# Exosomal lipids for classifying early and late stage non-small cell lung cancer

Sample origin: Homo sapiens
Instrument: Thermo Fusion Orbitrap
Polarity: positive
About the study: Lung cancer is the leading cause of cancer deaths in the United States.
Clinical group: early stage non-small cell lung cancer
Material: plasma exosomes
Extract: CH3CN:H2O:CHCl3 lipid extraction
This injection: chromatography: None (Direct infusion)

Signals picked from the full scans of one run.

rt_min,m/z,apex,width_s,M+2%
6.24,533.341,3.8e4,113,-
6.33,340.348,4.2e4,221,-
6.33,906.826,4.1e4,48,-
6.33,822.482,3.4e4,38,-
6.42,708.820,4.9e4,27,-
6.42,200.201,4.7e4,178,-
6.42,447.904,4.6e4,38,-
6.42,686.200,4.3e4,162,-
6.42,650.396,3.2e4,38,-
6.51,328.357,4.0e4,237,-
6.51,340.357,3.8e4,172,-
6.51,600.468,3.4e4,108,-
6.51,220.182,2.9e4,32,-
6.60,195.138,4.2e4,97,-
6.60,787.669,3.1e4,32,-
6.69,367.196,4.7e4,162,-
6.69,777.123,4.3e4,70,-
6.69,880.745,4.2e4,296,-
6.69,551.217,4.1e4,167,-
6.69,274.274,3.3e4,86,-
6.69,321.315,3.2e4,129,-
6.78,879.530,4.5e4,124,-
6.78,310.238,4.4e4,178,-
6.78,522.437,2.9e4,48,-
6.87,465.143,4.7e4,221,-
6.87,1058.919,4.2e4,189,-
6.87,832.563,4.0e4,54,-
6.87,643.622,3.8e4,151,-
6.87,597.092,3.2e4,54,-
6.96,265.180,4.8e4,275,-
6.96,612.504,4.2e4,178,-
7.14,784.585,1.2e5,48,-
7.14,601.763,5.1e4,102,-
7.14,368.425,4.2e4,59,-
7.14,704.578,4.1e4,119,-
7.14,267.195,4.0e4,75,-
7.14,421.259,3.9e4,59,-
7.14,258.170,3.6e4,102,-
7.14,432.238,3.6e4,54,-
7.14,674.614,3.6e4,48,-
